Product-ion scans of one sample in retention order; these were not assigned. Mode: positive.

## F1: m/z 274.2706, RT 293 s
	274.272; 999
	93.021; 104
	219.062; 99
	182.955; 83
	120.080; 72
	159.075; 72
	201.126; 72
	126.956; 64
	219.132; 61
	256.264; 61
	213.067; 56
	195.035; 51
	238.014; 51
	89.073; 45
	222.908; 45
	246.989; 43

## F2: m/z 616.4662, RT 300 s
	475.993; 999
	245.937; 840
	540.007; 806
	243.940; 630
	616.469; 619
	117.089; 556
	558.020; 556
	247.931; 517
	393.970; 517
	352.944; 482
	227.928; 454
	599.441; 454
	269.940; 431
	290.927; 431
	331.955; 409
	288.928; 386
	274.935; 352
	285.956; 352
	413.977; 352
	167.939; 340
	175.133; 329
	349.969; 318
	248.915; 307
	329.954; 295
	232.924; 284
	185.950; 261
	477.996; 255
	309.947; 250
	308.942; 238
	266.968; 233
	210.920; 227
	455.982; 227
	246.920; 221
	171.061; 216
	267.956; 216
	182.970; 204

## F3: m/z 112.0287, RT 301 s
	93.021; 999
	112.029; 652
	99.019; 374
	84.018; 113
	106.030; 62
	90.020; 58
	97.011; 54
	108.025; 51
	75.011; 50
	95.013; 46
	103.023; 44
	104.021; 42
	98.945; 37
	99.061; 36
	100.991; 32

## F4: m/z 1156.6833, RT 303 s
	1156.677; 999
	184.169; 256
	601.358; 227
	488.274; 189
	338.210; 170
	538.333; 160
	212.165; 159
	214.083; 157
	232.094; 147
	425.248; 141
	556.335; 141
	541.291; 126
	946.532; 117
	443.248; 115
	945.533; 115
	183.115; 113
	177.032; 95
	241.138; 94
	356.216; 94
	669.424; 90
	173.133; 88
	801.482; 86
	213.170; 80
	602.249; 75
	858.493; 73
	258.116; 69
	670.419; 69
	781.659; 67
	1085.578; 67
	458.260; 65
	153.062; 63
	540.341; 63
	1138.674; 63
	934.573; 61
	1153.557; 61
	281.146; 57

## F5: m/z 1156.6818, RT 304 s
	1156.676; 999
	556.327; 371
	669.416; 361
	538.317; 351
	601.352; 263
	214.079; 243
	541.301; 236
	338.207; 203
	425.239; 199
	327.166; 189
	232.094; 186
	801.495; 182
	470.262; 179
	670.419; 179
	296.196; 172
	539.319; 165
	945.519; 155
	946.535; 152
	212.161; 135
	353.188; 135
	356.213; 128
	602.362; 128
	665.742; 118
	443.253; 115
	184.173; 111
	281.181; 111
	364.936; 111
	181.055; 108
	753.457; 108
	1025.594; 108
	1091.070; 105
	299.200; 98
	326.163; 98
	945.568; 98
	1148.716; 98
	176.937; 95

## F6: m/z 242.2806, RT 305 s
	242.283; 999
	182.076; 101
	229.946; 97
	228.089; 91
	108.960; 79
	133.034; 69

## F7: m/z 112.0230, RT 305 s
	93.021; 999
	99.021; 334
	84.016; 317
	90.061; 168
	102.023; 136
	86.054; 107
	88.005; 107
	85.017; 96
	97.001; 90
	98.988; 90
	94.021; 61

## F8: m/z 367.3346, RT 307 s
	367.332; 999
	183.185; 262
	365.377; 165
	328.015; 116
	289.959; 110
	365.716; 110
	335.358; 103
	130.999; 87
	184.165; 84
	199.172; 84
	333.189; 84
	218.161; 81
	349.331; 81
	351.210; 81
	157.097; 78
	345.227; 78
	229.111; 74
	121.102; 71
	277.212; 71
	365.220; 68
	186.907; 65
	329.013; 65
	262.091; 58
	365.138; 52

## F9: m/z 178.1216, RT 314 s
	178.124; 999
	119.050; 320
	149.012; 231
	144.982; 94
	131.004; 54
	167.021; 51

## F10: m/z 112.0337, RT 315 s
	93.021; 999
	84.015; 382
	99.021; 263
	89.007; 157
	82.984; 103
	84.109; 103
	90.017; 103
	97.021; 93
	90.007; 87
	95.048; 77
	75.011; 71
	108.961; 67
	100.945; 58

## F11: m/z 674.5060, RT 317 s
	674.514; 999
	657.484; 328
	272.713; 312
	385.985; 280
	367.276; 256
	131.068; 248
	364.971; 248
	497.013; 240
	584.117; 240
	653.001; 240
	209.111; 232
	241.048; 232
	658.523; 232
	117.094; 224
	671.401; 224
	291.219; 192
	639.121; 192
	351.210; 176
	468.762; 176
	541.390; 176
	659.465; 176
	499.955; 168
	423.257; 160
	671.444; 144
	445.069; 136
	487.307; 136
	230.014; 128
	270.327; 128

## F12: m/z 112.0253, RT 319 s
	93.021; 999
	112.027; 600
	99.022; 231
	84.016; 221
	90.016; 83
	75.008; 80
	88.953; 65
	109.021; 60
	82.979; 55

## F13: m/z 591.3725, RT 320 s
	591.370; 999
	87.042; 189
	278.922; 111
	571.057; 105
	417.174; 95
	575.280; 91
	178.119; 84
	185.974; 84
	189.018; 81
	452.158; 74
	155.035; 64
	295.230; 64
	411.786; 64
	410.835; 61
	146.059; 57
	498.176; 57
	545.289; 57
	344.951; 54
	589.215; 54

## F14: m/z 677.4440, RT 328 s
	677.452; 999
	402.260; 133
	199.119; 123
	415.502; 120
	675.315; 117
	637.023; 113
	587.549; 110
	205.048; 100
	297.146; 100
	661.377; 93
	393.308; 90
	510.322; 87
	213.106; 77
	251.068; 77
	614.392; 77
	133.088; 73
	560.892; 70
	236.128; 60
	373.146; 60
	379.158; 60
	468.660; 60
	282.780; 57
	249.169; 53
	675.526; 53

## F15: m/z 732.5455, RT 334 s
	732.542; 999
	117.089; 285
	115.074; 259
	278.024; 247
	716.506; 221
	99.083; 202
	639.851; 183
	657.431; 183
	561.358; 177
	710.403; 164
	233.019; 158
	382.989; 158
	545.372; 158
	243.019; 152
	522.836; 152
	225.065; 145
	291.216; 145
	175.128; 133
	273.176; 133
	349.272; 133
	184.071; 126
	249.035; 126
	321.248; 126
	391.172; 126
	258.845; 120
	499.995; 120
	559.033; 120
	711.545; 120
	367.134; 114
	715.534; 114
	439.184; 107
	565.300; 107
	645.267; 107

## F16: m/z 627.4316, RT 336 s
	624.035; 999
	625.248; 180
	625.035; 154
	333.951; 94
	499.109; 92
	416.983; 83
	87.045; 80
	145.051; 73
	177.142; 73
	287.948; 73
	165.949; 71
	300.891; 68
	479.996; 68
	189.092; 66
	115.075; 64
	242.924; 64
	311.939; 64
	209.103; 61
	399.977; 61
	322.161; 59
	329.957; 59
	459.985; 59
	212.918; 57
	244.937; 57
	358.915; 57
	101.093; 54
	143.997; 54
	313.267; 54
	351.957; 54
	625.378; 54
	230.924; 52
	375.971; 47
	508.163; 47
	591.435; 47
	623.964; 47
	208.984; 45

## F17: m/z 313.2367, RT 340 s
	97.104; 999
	221.034; 913
	305.708; 856
	133.096; 828
	230.845; 771
	156.975; 742
	267.107; 713
	201.065; 685
	253.155; 685
	295.255; 685
	193.099; 514
	235.160; 457

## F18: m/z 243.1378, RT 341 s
	243.138; 999
	218.979; 429
	225.189; 289
	99.118; 224
	167.020; 215
	85.099; 205
	161.066; 196

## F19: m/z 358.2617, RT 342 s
	356.252; 999
	358.265; 979
	279.244; 686
	144.073; 627
	320.993; 607
	325.735; 588
	108.074; 548
	111.114; 548
	123.062; 470
	341.256; 470
	149.983; 450
	333.289; 450
	129.056; 392
	278.260; 372
	339.228; 353
	202.105; 333
	335.179; 333

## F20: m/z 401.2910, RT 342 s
	401.289; 999
	399.271; 112
	125.007; 100
	366.974; 77
	127.112; 67
	264.130; 67
	358.006; 65
	341.186; 51
	319.283; 49
	327.024; 49
	209.001; 47
	185.997; 45
	377.004; 45
	290.888; 43
	311.202; 43
	339.279; 43
	250.153; 41
	133.975; 37
	169.020; 37
	362.001; 37
	115.959; 35
	229.043; 35
	299.179; 32
	354.072; 32

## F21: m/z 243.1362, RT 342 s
	243.138; 999
	167.021; 176
	179.110; 165
	205.021; 165
	115.954; 143
	85.100; 126
	226.217; 104

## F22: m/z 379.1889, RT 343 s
	379.191; 999
	227.201; 170
	273.251; 122
	377.236; 122
	358.880; 112
	250.141; 109
	369.281; 105
	162.100; 95
	254.159; 95
	188.075; 88
	172.105; 82
	222.085; 82
	89.059; 78
	155.068; 78
	239.151; 78
	321.174; 78
	336.799; 78
	142.999; 68
	377.272; 65
	338.996; 54
	349.267; 54

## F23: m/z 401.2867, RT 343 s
	401.290; 999
	177.137; 133
	346.996; 106
	311.193; 103
	156.074; 86
	399.375; 86
	258.105; 82
	381.317; 82
	399.257; 82
	283.084; 79
	381.253; 79
	247.929; 75
	179.215; 68
	131.972; 65
	308.834; 58
	339.190; 55
	399.310; 55

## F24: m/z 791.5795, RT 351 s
	791.583; 999
	339.688; 845
	229.139; 826
	268.178; 615
	465.314; 615
	200.957; 596
	773.583; 596
	231.163; 577
	75.043; 557
	412.227; 538
	752.841; 538
	175.134; 519
	779.780; 519
	233.174; 480
	653.887; 480
	749.349; 480
	428.234; 461
	470.114; 461
	774.550; 461
	195.098; 442
	621.561; 442
	675.812; 442
	748.289; 442
	385.236; 423
	463.072; 423
	697.007; 423
	101.059; 404
	213.113; 404
	326.258; 384
	722.834; 384
	329.165; 365
	747.016; 365
	252.990; 346
	770.985; 346
	290.855; 327
	513.140; 307

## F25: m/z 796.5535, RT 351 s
	796.552; 999
	794.770; 42
	336.873; 41
	223.951; 32
	317.234; 32
	707.026; 32
	117.091; 30
	753.610; 30
	312.945; 28
	431.904; 27
	576.932; 27
	357.134; 26
	395.272; 26
	792.607; 26
	102.970; 26
	792.116; 26
	793.597; 26
	107.086; 25
	730.480; 25
	184.077; 24
	279.157; 24
	458.243; 24
	491.947; 24
	496.989; 24
	794.642; 24
	218.950; 23
	170.095; 22
	351.025; 22
	449.034; 22
	776.293; 22
	793.991; 22
	142.938; 21
	169.090; 21
	355.862; 21
	449.984; 21
	539.973; 21

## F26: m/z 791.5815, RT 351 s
	117.093; 999
	773.570; 910
	175.107; 487
	489.286; 397
	439.053; 384
	643.505; 384
	736.462; 359
	101.095; 320
	734.535; 308
	616.311; 295
	213.127; 282
	233.173; 282
	291.211; 256
	584.737; 256
	623.588; 243
	212.928; 231
	234.172; 231
	491.048; 231
	640.897; 231
	754.876; 231
	505.320; 218
	697.477; 218
	754.975; 218
	395.763; 205
	765.410; 205

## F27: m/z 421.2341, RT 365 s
	421.236; 999
	221.064; 84
	227.196; 73
	254.927; 73
	376.990; 68
	394.717; 68
	228.968; 61
	243.036; 61
	321.147; 61
	365.218; 59
	100.103; 52
	313.181; 52
	398.464; 50
	416.272; 46
	131.005; 45
	204.047; 45
	228.197; 45
	322.879; 45
	169.939; 43
	136.928; 41
	247.929; 41
	322.149; 41
	386.027; 41
	84.083; 39
	406.128; 39
	246.920; 38
	239.021; 36
	313.932; 36
	203.042; 32
	321.209; 32
	419.263; 32
	330.099; 30
	341.996; 30

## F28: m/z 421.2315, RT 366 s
	421.235; 999
	146.981; 164
	227.198; 115
	321.136; 115
	166.988; 88
	221.044; 66
	418.801; 66
	202.038; 62
	298.987; 53
	230.255; 51
	315.176; 51
	397.956; 51
	322.154; 46
	314.834; 44
	356.790; 44
	203.031; 42
	161.132; 40
	287.242; 40
	362.232; 40
	167.025; 38
	404.694; 35

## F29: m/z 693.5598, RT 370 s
	552.535; 999
	553.544; 379
	693.550; 247
	534.517; 100
	326.315; 88
	266.295; 85
	651.522; 77
	252.076; 72
	552.482; 72
	283.285; 70
	343.824; 70
	650.078; 67
	274.930; 64
	453.200; 64
	165.092; 62
	515.311; 59
	358.176; 57
	311.182; 54
	535.531; 54
	266.074; 51
	487.193; 51
	501.733; 49
	679.468; 49
	184.060; 46
	516.520; 46
	455.191; 41
	651.321; 41

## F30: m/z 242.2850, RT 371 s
	242.286; 999
	201.190; 110
	198.045; 102
	141.071; 72
	147.083; 69

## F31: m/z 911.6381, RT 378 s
	911.624; 999
	283.260; 134
	81.034; 105
	284.267; 105
	226.810; 92
	116.078; 70
	352.187; 70
	715.537; 63
	357.200; 58
	537.336; 58
	117.088; 56
	909.526; 53
	292.054; 49
	893.476; 49
	404.979; 46
	217.085; 44
	824.002; 44
	286.261; 41
	360.995; 41
	413.339; 41
	856.449; 41
	908.669; 41
	388.257; 39
	737.509; 39
	907.688; 39

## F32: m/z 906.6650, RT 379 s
	117.094; 999
	906.659; 759
	365.232; 420
	903.540; 380
	284.270; 330
	479.290; 310
	709.129; 310
	157.123; 300
	212.101; 290
	573.205; 260
	768.029; 260
	458.207; 240
	220.947; 230
	615.330; 230
	904.594; 230
	311.305; 220
	234.174; 210
	324.929; 210
	131.087; 200
	202.074; 200
	284.119; 200
	646.311; 190
	881.067; 190
	283.255; 180
	652.485; 180
	271.153; 170
	475.283; 170
	167.022; 160
	410.283; 160

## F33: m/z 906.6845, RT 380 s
	283.264; 999
	906.675; 929
	902.848; 614
	120.081; 561
	245.147; 561
	97.104; 543
	198.123; 508
	501.248; 491
	644.987; 491
	746.754; 491
	888.160; 491
	117.089; 421
	241.029; 421
	561.292; 421
	389.243; 403
	455.197; 403
	161.021; 386
	649.418; 386
	829.544; 386
	795.806; 368
	87.043; 350
	156.985; 350
	315.206; 350
	339.290; 350
	715.080; 350
	865.525; 350
	904.650; 333
	250.972; 315
	902.656; 315
	248.925; 298
	869.469; 298
	313.282; 280
	862.987; 280

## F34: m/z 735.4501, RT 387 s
	735.447; 999
	689.449; 135
	644.016; 120
	631.407; 100
	732.513; 84
	256.112; 82
	215.069; 77
	705.836; 77
	433.259; 72
	733.596; 72
	733.435; 69
	615.413; 66
	308.088; 61
	594.400; 61
	306.275; 59
	550.202; 59
	552.547; 59
	272.703; 56
	289.093; 56
	337.051; 56
	696.975; 56
	469.263; 54
	732.551; 54
	184.071; 51
	429.061; 49
	728.391; 49
	520.087; 46
	613.334; 46
	333.071; 43
	387.229; 43
	692.985; 43
	273.269; 41

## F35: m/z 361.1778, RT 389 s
	361.176; 999
	327.269; 104
	176.985; 83
	133.033; 78
	323.242; 75
	208.098; 69
	294.178; 66
	319.745; 63
	321.234; 63
	359.218; 63
	140.958; 52
	317.229; 46

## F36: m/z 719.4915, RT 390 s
	719.498; 999
	306.272; 261
	308.292; 254
	307.275; 149
	184.075; 98
	716.471; 79
	314.914; 77
	717.473; 70
	394.898; 68
	178.123; 65
	639.242; 65
	348.737; 63
	177.167; 61
	296.289; 56
	373.757; 56
	116.071; 54
	644.013; 54
	286.246; 49
	309.248; 49
	313.273; 47
	390.274; 47
	597.662; 47
	662.382; 44
	678.457; 44
	308.031; 42
	351.231; 42
	635.456; 42
	325.280; 40
	506.346; 40
	308.942; 37

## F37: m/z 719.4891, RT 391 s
	719.489; 999
	306.281; 623
	307.278; 205
	308.283; 135
	715.540; 129
	716.533; 129
	669.388; 114
	242.841; 105
	184.068; 102
	489.048; 99
	717.359; 99
	313.291; 96
	333.152; 96
	311.178; 87
	625.288; 87
	245.133; 81
	80.948; 78
	344.215; 78
	115.077; 66
	282.273; 66
	362.315; 66
	644.037; 66
	175.096; 63
	309.293; 63
	363.090; 63
	313.268; 57
	200.843; 54
	284.277; 54
	331.210; 54
	583.304; 54
	562.365; 51
	716.591; 51

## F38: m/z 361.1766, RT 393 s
	361.178; 999
	342.249; 137
	292.967; 80
	239.237; 77
	297.240; 71
	359.066; 71
	359.267; 71
	255.238; 68
	283.146; 68
	327.274; 59
	208.872; 54
	341.253; 54

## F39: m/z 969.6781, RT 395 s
	969.668; 999
	89.055; 126
	298.185; 122
	601.067; 122
	365.167; 102
	595.910; 95
	663.140; 88
	839.088; 88
	117.092; 85
	279.181; 85
	663.851; 85
	952.492; 85
	967.704; 71
	642.404; 68
	164.930; 65
	625.207; 65
	835.571; 65
	199.951; 58
	751.503; 58
	293.284; 54
	480.825; 54
	799.731; 54

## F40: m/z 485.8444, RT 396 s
	186.132; 999
	128.113; 901
	175.127; 853
	215.124; 731
	442.389; 707
	133.087; 658
	117.091; 609
	306.946; 585
	319.225; 560
	427.059; 560
	468.252; 536
	140.070; 512
	371.165; 512
	85.098; 487
	311.106; 463
	324.983; 463
	483.513; 463
	484.273; 414
	351.219; 390

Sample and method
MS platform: maXis
Study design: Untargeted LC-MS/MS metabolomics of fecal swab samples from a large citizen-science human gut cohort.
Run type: blank
Project: AmericanGut3K dataset
Accession: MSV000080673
